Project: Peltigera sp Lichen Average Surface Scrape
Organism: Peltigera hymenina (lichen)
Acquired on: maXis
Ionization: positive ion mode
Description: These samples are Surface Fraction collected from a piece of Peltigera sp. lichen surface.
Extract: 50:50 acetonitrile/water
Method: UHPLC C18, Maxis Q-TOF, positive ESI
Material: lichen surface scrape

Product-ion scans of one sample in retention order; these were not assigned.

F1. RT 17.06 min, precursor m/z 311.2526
311.2539 : 46, 309.2054 : 100, 309.0862 : 8
298.8913 : 8, 292.6786 : 9, 269.2769 : 10
215.1021 : 8, 214.1691 : 7, 199.1784 : 9
177.8024 : 8, 175.1610 : 9, 165.0543 : 15
151.0430 : 12, 46.9439 : 7

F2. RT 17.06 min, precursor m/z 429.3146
429.3157 : 100, 427.3151 : 17, 415.0724 : 7
407.0705 : 8, 333.2617 : 7, 303.1940 : 7
245.1644 : 9, 227.1797 : 7, 173.1255 : 8
161.0967 : 7, 147.1159 : 8, 121.0971 : 8
109.0678 : 7, 107.0876 : 7

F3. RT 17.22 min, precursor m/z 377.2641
377.2647 : 100, 375.2518 : 7, 375.2140 : 7
371.7511 : 5, 358.2455 : 5, 346.1107 : 6
309.1997 : 6, 296.1550 : 5, 293.3121 : 6
249.1505 : 6, 238.9072 : 5, 159.1146 : 5
141.1662 : 5, 112.1362 : 5

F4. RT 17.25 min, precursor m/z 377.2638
377.2658 : 100, 361.8335 : 4, 356.4136 : 4
339.1445 : 4, 330.9839 : 4, 323.2877 : 5
307.2450 : 4, 299.9659 : 4, 243.9444 : 4
222.1501 : 4, 161.1372 : 4, 142.0569 : 5
123.1166 : 8, 95.0884 : 4

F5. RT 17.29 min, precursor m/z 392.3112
392.3169 : 100, 390.2109 : 36, 374.3045 : 66
335.3545 : 52, 330.2748 : 38, 301.2498 : 37
277.2057 : 41, 276.1891 : 35, 266.1672 : 38
228.7726 : 40, 221.1723 : 52, 166.0759 : 34
149.0327 : 45, 141.0482 : 36

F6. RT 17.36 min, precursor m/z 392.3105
392.3156 : 51, 375.2899 : 19, 364.7693 : 22
332.0707 : 19, 319.2597 : 18, 263.1822 : 18
262.1746 : 100, 240.1324 : 18, 202.0423 : 18
191.1542 : 17, 178.9612 : 22, 158.9665 : 19
149.0023 : 20, 136.0790 : 22

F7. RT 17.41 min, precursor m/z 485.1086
485.1112 : 100, 483.3702 : 10, 483.2115 : 5
476.0848 : 5, 474.9650 : 4, 463.1801 : 6
447.3618 : 5, 443.1537 : 5, 428.8950 : 5
413.4397 : 4, 355.7598 : 5, 284.2415 : 5
282.1782 : 5, 242.0486 : 4

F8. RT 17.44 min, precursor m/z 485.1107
485.1136 : 100, 483.3652 : 3, 483.3039 : 3
483.2663 : 3, 483.1381 : 3, 482.4540 : 4
472.6741 : 3, 422.1462 : 3, 421.1286 : 3
386.0939 : 3, 357.3615 : 3, 269.7086 : 3
161.1323 : 2, 129.0517 : 3

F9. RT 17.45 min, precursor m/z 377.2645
377.2649 : 100, 372.6812 : 9, 347.7834 : 10
329.2377 : 11, 322.3404 : 10, 271.1454 : 10
265.8914 : 10, 238.9132 : 9, 226.1013 : 9
178.8126 : 14, 145.0983 : 9, 123.1166 : 12
123.0965 : 10, 55.9758 : 9

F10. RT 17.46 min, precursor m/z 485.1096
485.1135 : 100, 483.3727 : 11, 483.2958 : 9
482.7869 : 6, 482.4867 : 6, 482.2997 : 9
482.2593 : 10, 471.9347 : 6, 432.9118 : 6
395.9567 : 6, 230.1114 : 7, 201.1810 : 6
195.0322 : 8, 125.1097 : 6

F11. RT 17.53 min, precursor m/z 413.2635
413.2654 : 100, 411.3174 : 9, 411.2631 : 12
371.1638 : 11, 340.2850 : 7, 315.0842 : 7
311.1855 : 8, 301.1497 : 10, 256.0303 : 8
186.9972 : 7, 173.0756 : 11, 166.1243 : 7
129.9982 : 8, 121.0621 : 7

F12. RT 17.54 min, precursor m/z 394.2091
394.2108 : 100, 392.2743 : 21, 391.3079 : 20
374.3536 : 21, 346.8034 : 21, 338.2065 : 20
331.1828 : 18, 229.7969 : 20, 200.9800 : 20
197.1330 : 22, 149.0208 : 49, 148.9487 : 26
129.9914 : 21, 119.0862 : 22

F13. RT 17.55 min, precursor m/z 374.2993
374.3013 : 100, 372.3026 : 7, 372.1603 : 6
362.8559 : 6, 305.2488 : 6, 305.1573 : 12
288.0963 : 7, 271.1710 : 7, 266.1829 : 9
240.9164 : 6, 239.0264 : 6, 207.0206 : 7
188.0355 : 8, 129.0513 : 8

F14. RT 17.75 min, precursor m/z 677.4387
677.4448 : 100, 642.9227 : 8, 620.5425 : 8
562.8557 : 9, 562.1381 : 8, 536.5086 : 7
445.7890 : 7, 426.3476 : 8, 395.2988 : 8
338.9136 : 8, 258.9079 : 10, 250.2563 : 8
247.1227 : 7, 200.9492 : 8

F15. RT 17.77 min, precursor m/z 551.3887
551.3911 : 100, 549.5270 : 16, 549.4357 : 9
549.3328 : 9, 526.5228 : 12, 445.1760 : 10
355.0699 : 9, 343.2180 : 9, 279.1585 : 17
265.9659 : 13, 249.1698 : 9, 238.0555 : 9
186.1384 : 9, 173.0838 : 15

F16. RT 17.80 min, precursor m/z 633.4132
633.4187 : 100, 631.1174 : 13, 559.2538 : 12
540.2198 : 11, 536.2027 : 14, 430.9958 : 15
430.9053 : 14, 362.9163 : 17, 323.1909 : 11
284.2650 : 11, 267.0476 : 10, 239.9600 : 11
173.0747 : 20, 158.9645 : 18

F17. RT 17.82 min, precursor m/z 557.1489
557.1526 : 100, 555.4350 : 6, 555.3421 : 8
554.3687 : 8, 541.4510 : 5, 483.8858 : 4
321.2189 : 5, 279.1741 : 5, 219.1051 : 5
217.0904 : 8, 161.0942 : 6, 158.9692 : 5
133.0983 : 7, 132.9858 : 5

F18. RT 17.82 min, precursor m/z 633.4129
633.4183 : 100, 631.4589 : 10, 519.8441 : 9
486.3407 : 10, 465.2903 : 11, 430.9099 : 10
392.9400 : 9, 365.9338 : 10, 290.9142 : 14
266.2416 : 10, 226.9497 : 18, 184.8843 : 10
177.9697 : 10, 146.0941 : 9

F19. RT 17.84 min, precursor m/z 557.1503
557.1525 : 100, 555.4320 : 7, 555.3526 : 20
554.3841 : 10, 554.3677 : 8, 548.4669 : 6
542.5724 : 6, 525.0393 : 6, 510.3043 : 7
461.4088 : 6, 341.1708 : 6, 226.0412 : 7
217.1093 : 6, 165.7938 : 6

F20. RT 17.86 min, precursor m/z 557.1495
557.1522 : 100, 555.4341 : 5, 555.3408 : 17
554.8754 : 8, 554.3757 : 15, 554.3372 : 5
537.0053 : 6, 513.0959 : 5, 473.4183 : 6
458.3829 : 5, 419.0601 : 5, 294.9544 : 5
224.0498 : 5, 125.0985 : 6

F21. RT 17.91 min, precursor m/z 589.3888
589.3861 : 100, 556.8510 : 6, 556.3766 : 7
520.2022 : 8, 440.1588 : 7, 415.2668 : 6
385.1760 : 6, 324.8387 : 7, 307.1505 : 7
299.9105 : 6, 229.9719 : 6, 197.8211 : 7
195.1123 : 7, 173.0792 : 11

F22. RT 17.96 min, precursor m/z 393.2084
393.2103 : 100, 391.3168 : 12, 354.6540 : 6
349.8837 : 5, 323.2559 : 5, 317.2757 : 5
238.9040 : 5, 234.1352 : 6, 216.9308 : 5
173.9045 : 5, 167.1782 : 9, 158.9644 : 6
149.0246 : 13, 97.0628 : 5

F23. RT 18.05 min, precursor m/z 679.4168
679.4194 : 100, 677.5377 : 9, 677.4393 : 28
677.1171 : 9, 676.6372 : 8, 552.3658 : 9
540.4282 : 9, 435.3204 : 8, 357.1562 : 8
322.2650 : 9, 309.0968 : 9, 277.9583 : 9
245.1551 : 11, 136.0652 : 8

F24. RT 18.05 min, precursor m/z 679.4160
679.4188 : 100, 677.4439 : 13, 676.6663 : 8
640.4186 : 4, 636.4440 : 4, 537.4816 : 4
470.1929 : 5, 343.1698 : 4, 306.8822 : 4
270.1234 : 4, 257.1176 : 4, 197.0214 : 5
158.9641 : 5, 93.0823 : 4

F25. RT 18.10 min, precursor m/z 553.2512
553.2574 : 100, 551.4864 : 11, 551.4222 : 23
550.6946 : 11, 550.6210 : 22, 527.9759 : 11
515.0272 : 9, 475.0002 : 9, 455.3338 : 11
431.0745 : 10, 299.1995 : 18, 281.0486 : 11
253.8442 : 12, 227.8673 : 11

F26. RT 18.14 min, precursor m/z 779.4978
777.5399 : 8, 776.5300 : 13, 619.4720 : 7
597.4615 : 8, 505.9389 : 8, 482.3065 : 8
475.1822 : 7, 465.2287 : 7, 271.1188 : 8
265.9655 : 7, 207.2184 : 7, 202.0821 : 8
184.0725 : 100, 98.9838 : 8

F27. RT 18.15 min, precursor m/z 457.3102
457.3138 : 100, 455.3123 : 84, 454.7755 : 11
441.3326 : 14, 431.0530 : 10, 416.3136 : 9
413.2006 : 10, 410.2727 : 9, 403.2481 : 10
359.9386 : 12, 305.1722 : 10, 236.2987 : 12
173.0808 : 11, 141.1330 : 9

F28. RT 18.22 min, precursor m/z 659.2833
659.2834 : 100, 656.9372 : 11, 655.5884 : 15
566.9052 : 10, 520.4890 : 12, 422.2564 : 11
413.8734 : 12, 393.4849 : 10, 391.1629 : 15
365.1577 : 10, 351.1876 : 17, 281.9245 : 10
261.1322 : 17, 136.0631 : 10

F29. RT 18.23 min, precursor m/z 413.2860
413.2858 : 100, 411.7746 : 9, 411.3212 : 15
371.1609 : 22, 353.2607 : 9, 349.1872 : 14
343.2106 : 8, 327.2758 : 10, 299.2681 : 8
297.2593 : 9, 266.7194 : 9, 215.1870 : 9
195.1098 : 8, 159.1274 : 9

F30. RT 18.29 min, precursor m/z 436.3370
436.3403 : 100, 413.4079 : 8, 396.6576 : 5
376.3632 : 5, 371.1586 : 7, 357.3515 : 15
340.3370 : 6, 319.3171 : 5, 319.2922 : 5
283.2820 : 6, 271.8733 : 5, 147.1160 : 5
99.0651 : 5, 97.1019 : 5
